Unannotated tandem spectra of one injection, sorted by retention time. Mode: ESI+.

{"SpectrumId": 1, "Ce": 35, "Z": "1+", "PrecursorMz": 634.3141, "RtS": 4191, "data": [[616.5875,94],[615.4364,48],[580.3375,53],[559.3566,188],[541.4614,35],[505.3140,999],[488.3384,160],[487.3016,29],[486.3595,43],[436.2790,52],[413.3269,58],[402.2745,216],[385.3533,176],[384.4740,38],[383.3029,35],[367.3545,33],[359.2006,807],[341.3080,29],[326.2496,42],[325.2658,46],[320.2943,36],[313.1276,227],[303.1726,45],[295.1825,114],[291.1087,27],[277.1431,26],[263.2268,44],[249.0956,32],[238.1208,90],[235.0719,63],[223.1019,34],[221.1004,41],[210.1155,37],[209.1034,95],[207.0999,26],[191.1749,55]]}

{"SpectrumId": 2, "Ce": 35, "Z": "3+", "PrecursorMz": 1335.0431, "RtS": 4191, "data": [[1525.6897,481],[1486.3674,89],[1435.1024,240],[1332.8342,154],[1316.6663,147],[1308.1163,999],[1302.6449,292],[1243.8943,254],[1204.9600,229],[1185.7042,152],[951.4982,48],[688.7051,101]]}

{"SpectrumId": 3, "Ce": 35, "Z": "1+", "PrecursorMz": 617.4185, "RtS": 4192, "data": [[599.5369,291],[598.8923,69],[581.5895,65],[563.5460,25],[559.7394,24],[545.5654,21],[543.4952,15],[538.4684,17],[525.3834,999],[511.4084,45],[507.3799,18],[467.4532,24],[459.3734,34],[441.3516,18],[431.4077,17],[415.3549,23],[413.3633,23],[393.2228,16],[391.2389,17],[389.2881,17],[377.4001,18],[365.4161,28],[364.3065,46],[359.4005,17],[349.2710,15],[333.3767,19],[299.3485,33],[287.1505,16],[251.0446,19],[247.2631,19],[233.1162,21],[225.2188,28],[223.1243,20],[221.0848,106],[207.1988,21],[197.1392,17]]}

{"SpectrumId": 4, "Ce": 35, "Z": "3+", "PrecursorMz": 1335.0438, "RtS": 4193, "data": [[1631.0095,991],[1617.0007,906],[1609.7477,837],[1608.7019,999],[1600.2209,895],[1477.8103,368],[1369.5743,708],[1026.1012,188],[999.3646,186],[868.7880,305],[625.4734,479],[624.0365,247],[606.1133,187]]}

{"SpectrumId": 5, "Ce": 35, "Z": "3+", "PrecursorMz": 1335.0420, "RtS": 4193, "data": [[1716.1453,168],[1618.4312,18],[1617.6868,999],[1608.9581,296],[1476.1412,830],[1420.3795,84],[1419.7301,193],[1371.2720,118],[1370.6699,223],[1370.0281,733],[1318.5518,168],[1291.1656,232],[1273.8066,236],[1266.7202,172],[1248.7036,369],[1236.8296,195],[1168.8517,198],[883.8176,52],[699.7155,55],[625.1256,44],[571.5873,62],[496.4874,45]]}

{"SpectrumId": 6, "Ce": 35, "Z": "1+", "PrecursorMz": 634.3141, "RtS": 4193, "data": [[616.4798,162],[615.3021,89],[580.2271,62],[559.3724,198],[505.3782,999],[504.7530,150],[488.4325,142],[487.5042,45],[486.3621,38],[485.5629,27],[436.2822,38],[435.3474,27],[413.4120,46],[402.2388,241],[385.3671,187],[384.7442,43],[383.2541,33],[381.2668,28],[359.2657,939],[328.3797,33],[327.3002,54],[326.2518,70],[325.2537,35],[313.1263,328],[303.1362,51],[295.1340,110],[277.1964,57],[263.0093,38],[238.1176,75],[235.1364,61],[223.0466,60],[220.9305,45],[210.0018,57],[208.9872,98],[192.9510,28],[191.1943,75]]}

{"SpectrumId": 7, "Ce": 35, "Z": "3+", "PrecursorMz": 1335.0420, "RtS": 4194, "data": [[1315.0437,429],[1290.8527,341],[651.5663,999]]}

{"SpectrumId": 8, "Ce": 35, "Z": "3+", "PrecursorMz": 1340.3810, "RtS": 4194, "data": [[1887.3777,81],[1618.0631,147],[1609.3091,251],[1608.6429,710],[1475.5698,153],[1322.0791,178],[1295.7546,197],[1289.4457,162],[1255.1036,289],[1214.5134,999],[1184.6483,358],[1183.2083,278],[1078.6230,281],[602.3788,281]]}

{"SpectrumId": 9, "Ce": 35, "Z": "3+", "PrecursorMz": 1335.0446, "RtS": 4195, "data": [[1617.6466,266],[1574.0336,999],[1372.1287,319],[1318.1360,420],[1306.5358,406],[1291.0505,203],[1243.6256,214],[1021.5859,333],[1010.3491,181],[765.4657,237]]}

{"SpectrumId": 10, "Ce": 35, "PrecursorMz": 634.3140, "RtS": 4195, "data": [[616.4450,107],[615.3521,42],[580.4671,87],[559.3547,171],[541.3183,26],[505.3392,999],[488.3871,166],[487.4573,78],[486.4708,31],[436.4193,49],[435.6525,25],[413.2919,70],[402.2857,252],[385.0822,160],[383.3925,29],[381.2446,31],[367.0812,29],[359.2743,868],[353.0630,25],[328.3473,31],[327.2677,48],[326.2252,49],[325.2878,35],[313.1595,275],[303.2961,40],[295.1772,173],[277.2308,27],[263.1969,47],[249.1068,38],[238.0092,86],[235.1070,25],[223.0470,37],[221.0593,29],[210.0229,39],[209.0694,136],[191.1017,62]]}

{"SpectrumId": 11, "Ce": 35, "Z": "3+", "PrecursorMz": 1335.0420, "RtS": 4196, "data": [[1908.1312,134],[1896.3826,93],[1729.2737,193],[1618.8428,153],[1617.4152,324],[1575.3226,903],[1560.3224,272],[1494.7261,827],[1476.1420,999],[1420.4579,40],[1419.5677,419],[1418.8011,97],[1304.0192,234],[1296.6573,258],[1267.3019,790],[1243.7065,166],[1215.6982,394],[1169.8333,98],[1149.8650,67],[1080.8289,220],[1073.2909,155],[1056.4481,61],[1054.7244,198],[1025.6897,209],[964.0352,236],[917.3544,135],[884.4448,126],[795.4706,52],[758.4288,233],[608.1042,295],[606.4970,216],[491.0823,341]]}

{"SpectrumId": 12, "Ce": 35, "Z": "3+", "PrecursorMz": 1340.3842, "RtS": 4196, "data": [[1782.4706,381],[1624.5328,693],[1617.1097,514],[1365.4387,999],[1321.6442,620],[1208.0535,563],[1177.7815,188],[1162.1968,282],[1114.9189,360],[1111.5370,282],[1069.6050,325],[1061.5961,194],[1037.8235,312],[1021.8436,887],[789.4108,658],[718.3048,360]]}

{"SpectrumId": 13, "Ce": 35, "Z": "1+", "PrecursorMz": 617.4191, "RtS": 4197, "data": [[599.4297,469],[581.6218,95],[572.2762,17],[563.4703,31],[543.5236,18],[538.2978,19],[525.4495,999],[511.5004,25],[507.6019,20],[505.5585,21],[459.5428,35],[430.9631,26],[425.3499,16],[419.4811,18],[391.4321,28],[379.3526,19],[377.4092,27],[373.1255,27],[371.3819,17],[363.9582,43],[313.3850,17],[301.3505,19],[291.3159,26],[287.1840,27],[247.2880,35],[237.3014,18],[233.2038,34],[225.2104,16],[223.1375,16],[221.1440,99],[209.2394,35],[207.2491,31],[203.2068,19],[197.1761,24],[193.2024,17],[183.0452,18]]}

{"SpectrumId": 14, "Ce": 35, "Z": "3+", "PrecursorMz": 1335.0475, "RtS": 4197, "data": [[1740.2384,270],[1618.1371,708],[1616.9146,127],[1608.7230,195],[1606.1431,145],[1558.1632,277],[1551.1696,189],[1477.6993,284],[1475.3638,430],[1419.7975,680],[1369.7944,545],[1353.0940,193],[1317.7053,139],[1284.1445,292],[1281.7777,284],[1265.9475,69],[1262.5460,62],[1244.6317,374],[1210.5236,69],[1186.6479,905],[1121.9077,937],[1087.0073,999],[1082.6509,200],[1047.5972,649],[1036.1713,271],[976.0641,125],[952.6699,62],[913.3588,743],[788.8223,102],[623.9871,526],[490.4100,76]]}

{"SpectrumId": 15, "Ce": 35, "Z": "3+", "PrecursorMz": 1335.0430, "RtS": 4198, "data": [[1956.3705,148],[1751.3767,999],[1695.8710,880],[1497.4896,513],[1333.2344,475],[1310.5430,646],[1302.0565,378],[1298.4678,289],[1271.4800,397],[1230.3799,477],[1172.4316,143],[1166.5144,433],[1020.3579,628],[910.9121,451],[823.1469,199],[562.1313,182]]}

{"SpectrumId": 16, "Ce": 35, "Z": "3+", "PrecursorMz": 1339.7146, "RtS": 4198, "data": [[1748.6671,999],[1617.6349,84],[1609.1051,189],[1369.4867,77],[1296.3396,654],[1277.7247,184],[1214.9307,71],[1145.8337,183],[1078.6992,182],[1068.3789,241],[997.7478,66],[959.8367,96],[672.3260,127],[589.2224,52],[429.4485,139]]}

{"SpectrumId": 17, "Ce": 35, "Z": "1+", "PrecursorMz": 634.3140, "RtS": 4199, "data": [[617.5384,51],[616.4548,93],[615.5291,131],[590.0881,45],[580.3693,90],[559.3275,183],[541.3340,53],[505.2218,999],[488.4471,185],[487.8045,88],[486.1716,125],[437.3428,38],[436.3567,43],[418.3137,38],[413.3182,36],[402.1586,265],[395.3478,33],[385.1880,237],[383.2595,57],[359.2208,951],[353.2285,29],[328.2255,41],[327.1598,35],[326.1848,47],[325.2705,42],[313.1878,257],[307.0182,32],[295.2342,137],[277.2747,46],[263.0942,48],[251.1584,30],[249.1363,56],[238.1112,94],[235.1053,54],[209.0815,157],[191.2262,45]]}

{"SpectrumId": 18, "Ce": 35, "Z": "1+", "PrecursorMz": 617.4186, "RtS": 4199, "data": [[599.5324,443],[581.5308,72],[563.4518,28],[538.4695,23],[525.4382,999],[514.7521,15],[511.4401,49],[507.5146,19],[459.2790,21],[431.4103,23],[425.4117,16],[415.2741,15],[413.3917,45],[391.4601,32],[387.1676,16],[375.4226,17],[373.3047,20],[364.4227,42],[363.2706,18],[339.3387,17],[315.3321,14],[299.2609,24],[287.1698,20],[273.2662,24],[261.1451,15],[247.1485,33],[233.1754,39],[225.1450,23],[223.1792,17],[221.2135,81],[211.2592,17],[209.1448,40],[208.1461,15],[207.0819,27],[197.2488,37],[181.1371,18]]}

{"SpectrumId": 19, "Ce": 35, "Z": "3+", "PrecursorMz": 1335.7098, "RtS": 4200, "data": [[1640.7831,186],[1608.3948,162],[1572.5835,530],[1562.6320,149],[1559.4705,87],[1483.6265,216],[1370.0952,999],[1317.8296,96],[1306.3542,178],[1305.5500,993],[1292.6703,260],[1123.5554,301],[990.1671,138],[907.8486,597],[827.5729,169],[816.6716,290],[753.2037,134],[431.4083,176]]}

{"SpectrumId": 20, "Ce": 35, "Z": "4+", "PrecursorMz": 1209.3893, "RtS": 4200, "data": [[1195.2423,365],[1191.9677,386],[1190.5558,546],[1173.2810,371],[1165.5022,691],[1154.4875,163],[1120.9324,594],[1026.3928,161],[770.9894,999]]}

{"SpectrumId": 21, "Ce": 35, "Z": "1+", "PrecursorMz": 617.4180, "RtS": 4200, "data": [[599.4634,287],[598.4935,47],[581.5694,73],[563.7755,35],[559.4499,18],[529.6788,14],[525.4118,999],[511.5140,56],[472.4937,19],[459.3539,13],[431.3915,16],[419.3596,16],[415.4055,35],[391.3026,32],[389.4463,13],[387.2406,17],[377.3427,29],[365.2748,32],[364.2011,29],[359.3210,21],[329.3246,14],[311.3724,14],[303.3024,17],[301.0807,22],[299.3047,23],[287.1677,18],[261.3086,13],[251.1698,30],[247.0813,17],[237.1803,18],[225.2233,50],[223.1851,34],[221.1017,142],[209.1697,35],[207.1462,26],[197.1722,39]]}

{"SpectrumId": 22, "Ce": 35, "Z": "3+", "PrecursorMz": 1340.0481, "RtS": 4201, "data": [[1646.3212,172],[1639.0341,309],[1637.5052,207],[1503.4972,684],[1475.3040,999],[1320.8416,510],[1308.4590,157],[1285.4099,315],[1184.1011,184],[776.5986,209]]}

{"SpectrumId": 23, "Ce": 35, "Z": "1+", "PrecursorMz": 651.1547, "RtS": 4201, "data": [[633.4536,16],[632.5383,26],[607.1450,18],[565.1487,73],[519.1436,636],[501.1342,13],[475.2717,49],[433.2571,42],[403.2286,19],[313.2364,18],[271.1175,999]]}

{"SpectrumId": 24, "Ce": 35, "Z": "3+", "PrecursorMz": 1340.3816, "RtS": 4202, "data": [[1608.8566,733],[1602.0677,426],[1325.8586,424],[1310.7587,341],[1307.4910,265],[1254.6276,174],[1241.1266,174],[1215.2736,208],[1127.2302,999],[989.6366,196]]}

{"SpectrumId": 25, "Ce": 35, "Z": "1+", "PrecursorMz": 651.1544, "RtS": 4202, "data": [[633.7064,16],[632.7313,49],[607.2171,13],[565.1522,59],[519.1500,617],[501.1016,12],[475.1044,27],[433.2820,44],[403.2584,25],[313.2525,15],[271.0401,999]]}

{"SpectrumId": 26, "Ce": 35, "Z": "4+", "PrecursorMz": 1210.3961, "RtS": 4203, "data": [[1985.5355,139],[1948.5076,80],[1765.8517,679],[1757.1554,429],[1748.5974,510],[1632.1268,215],[1536.5551,162],[1517.4949,286],[1476.3591,999],[1471.0266,402],[1470.1122,349],[1461.7439,84],[1394.0319,528],[1249.6096,303],[1241.3693,139],[1192.4360,292],[1185.6322,716],[1184.7280,194],[1167.1543,135],[1166.0891,220],[1121.7953,130],[1106.4392,114],[1055.5162,289],[1054.7634,440],[1048.8022,84],[1047.8667,340],[994.5012,249],[959.1893,444],[951.1265,172],[942.7823,144],[910.1647,79],[899.1271,235],[843.6230,139],[599.5892,175],[515.9606,143],[412.2974,152]]}

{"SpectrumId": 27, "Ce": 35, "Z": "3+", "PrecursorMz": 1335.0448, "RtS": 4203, "data": [[1692.3710,384],[1617.3798,423],[1506.4874,630],[1487.1815,751],[1476.7189,575],[1420.7926,413],[1378.2985,249],[1245.8098,999],[1245.0441,997],[1231.7203,368],[1185.3079,214],[1141.7510,340],[1079.1084,536],[1036.4055,343],[1009.9730,467],[868.5846,87],[801.4302,147],[721.3104,248],[707.4949,150],[562.3649,127]]}

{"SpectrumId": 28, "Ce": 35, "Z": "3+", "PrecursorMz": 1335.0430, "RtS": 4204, "data": [[1608.0148,183],[1549.5919,585],[1514.2896,999],[1439.1577,358],[1366.5608,125],[1353.2292,402],[1318.0626,563],[1292.2277,294],[1291.0779,125],[1277.0378,306],[1139.4231,428],[953.3422,318],[885.6364,132],[753.3023,449],[740.3649,791],[490.4140,381]]}

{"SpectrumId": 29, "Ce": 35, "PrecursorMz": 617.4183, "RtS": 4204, "data": [[599.4818,277],[598.7386,70],[581.5315,90],[563.4988,28],[559.4769,30],[543.4034,30],[525.4124,999],[511.5528,30],[507.4886,30],[459.4734,31],[431.3229,30],[415.3239,16],[413.4355,21],[411.3953,18],[401.3613,29],[391.4263,40],[389.3827,17],[377.3492,32],[371.2865,24],[364.3252,35],[339.1808,15],[329.3616,15],[299.3169,38],[289.1373,23],[277.0795,19],[275.2504,19],[273.1566,17],[235.1771,12],[233.1935,32],[225.2637,40],[223.2839,31],[221.0371,97],[209.0645,16],[207.0591,14],[199.0267,13],[197.0395,23]]}

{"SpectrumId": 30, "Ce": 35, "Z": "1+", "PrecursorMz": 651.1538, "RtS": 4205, "data": [[633.4199,31],[632.3713,36],[565.2421,69],[519.1567,678],[501.2158,21],[475.2798,28],[433.2029,47],[403.0652,32],[313.1796,19],[271.1329,999]]}

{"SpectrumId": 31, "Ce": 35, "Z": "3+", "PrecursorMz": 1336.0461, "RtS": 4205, "data": [[1950.4091,90],[1617.3583,999],[1608.5912,528],[1317.6687,601],[1307.3105,465],[1306.2848,615],[1200.7231,989],[1173.3724,119],[1168.9110,206],[1142.7219,252],[1141.7445,362],[1122.7206,123],[900.5118,125],[497.3172,446],[481.5188,284]]}

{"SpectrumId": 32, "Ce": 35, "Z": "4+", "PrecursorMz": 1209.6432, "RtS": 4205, "data": [[1884.2467,237],[1757.4583,652],[1461.2384,832],[1281.5159,425],[1263.7808,216],[1260.9207,325],[1235.4529,354],[1181.7603,658],[1173.9167,497],[1166.7280,159],[1143.8264,805],[1114.1237,439],[1085.4939,186],[1029.6372,260],[1025.0095,999],[735.2178,657],[570.5609,679],[558.5526,293],[529.4440,287],[502.2011,117]]}

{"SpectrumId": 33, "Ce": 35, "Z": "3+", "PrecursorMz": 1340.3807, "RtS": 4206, "data": [[1617.1305,999],[1491.1500,198],[1369.2512,825],[1321.9521,537],[1317.7487,448],[1306.0820,130],[1295.7738,813],[1284.6619,145],[1282.3176,218],[1217.8020,474],[1177.8485,266],[1146.1216,261],[1144.9072,154],[951.6355,131],[638.3107,344],[579.3533,597],[574.3676,710]]}

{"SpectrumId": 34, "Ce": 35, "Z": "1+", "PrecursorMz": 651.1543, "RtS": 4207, "data": [[633.4743,31],[632.8040,14],[632.1099,16],[607.2319,17],[565.1126,53],[519.2083,538],[501.2176,11],[475.0452,37],[433.1667,54],[403.1653,20],[271.1494,999]]}

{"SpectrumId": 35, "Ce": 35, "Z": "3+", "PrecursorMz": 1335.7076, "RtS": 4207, "data": [[1618.3265,651],[1616.6884,343],[1608.2716,319],[1476.1978,999],[1168.2091,281],[1161.6598,178],[874.2001,277],[857.6653,482],[624.3771,431],[491.2515,255]]}

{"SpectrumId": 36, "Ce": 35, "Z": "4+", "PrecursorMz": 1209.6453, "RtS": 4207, "data": [[1929.6249,507],[1555.9340,253],[1502.9343,161],[1275.9857,790],[1261.7463,999],[1254.7198,143],[1227.4182,76],[1220.9490,78],[1192.5438,117],[1191.5952,312],[1180.8439,303],[1147.4080,768],[1121.3131,130],[1119.4731,473],[1047.7141,344],[1036.5901,275],[889.3314,249],[879.2773,221],[772.3965,104]]}

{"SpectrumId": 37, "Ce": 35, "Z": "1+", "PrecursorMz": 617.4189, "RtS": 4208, "data": [[599.4841,357],[598.4567,35],[581.6649,80],[581.0107,20],[563.5341,17],[557.3865,18],[543.1843,17],[525.4116,999],[511.3394,36],[507.4901,17],[459.3508,43],[451.2623,20],[443.3856,18],[433.3890,16],[431.4050,34],[391.4382,43],[377.3369,23],[373.3417,29],[371.3117,23],[365.1258,17],[364.2972,46],[341.3978,26],[333.2623,18],[315.2324,16],[299.3093,27],[287.3246,24],[247.1103,24],[235.0025,28],[233.1635,31],[225.2633,33],[223.1091,25],[221.1401,121],[209.1155,35],[206.9999,17],[197.1412,45],[181.0620,17]]}

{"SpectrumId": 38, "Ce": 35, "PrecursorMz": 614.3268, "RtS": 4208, "data": [[597.2225,142],[596.4606,811],[595.5435,999],[589.4052,96],[582.7266,234],[581.6336,385],[578.3260,327],[577.4421,170],[569.6367,87],[564.3455,149],[560.2256,106],[557.0999,195],[554.4893,85],[553.3622,93],[550.2062,86],[546.4171,143],[542.5089,148],[537.4528,164],[532.9328,156],[525.9440,84],[512.1631,107],[503.5474,120],[490.8635,126],[485.1651,152],[483.1875,139],[474.5092,106],[469.7549,117],[460.2175,106],[423.4377,115],[378.3462,124],[365.2048,77],[351.3969,181],[347.0541,110],[341.3326,92],[301.0710,83],[283.0590,103]]}

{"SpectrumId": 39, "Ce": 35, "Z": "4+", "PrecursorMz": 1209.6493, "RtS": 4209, "data": [[1558.6593,676],[1322.7676,76],[1228.0186,102],[1191.6975,854],[1187.7373,248],[1147.3326,355],[1070.1489,110],[1055.9043,369],[1047.3033,999],[1046.6216,144],[977.0862,496],[813.0514,397]]}

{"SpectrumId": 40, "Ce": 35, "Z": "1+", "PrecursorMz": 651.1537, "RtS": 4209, "data": [[633.4297,41],[632.4856,24],[607.1780,13],[565.2107,67],[519.2403,610],[501.2551,13],[475.1774,38],[433.0923,56],[403.2336,20],[313.2705,16],[271.0894,999]]}

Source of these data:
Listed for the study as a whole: Petroselinum crispum, blank sample
Acquired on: LTQ-FT (Thermo Fisher Scientific)
Sample: treatment: cultivation shelf grown; organism: Petroselinum crispum; cultivar: Paramount
Dataset: LC-MS analysis of parsley
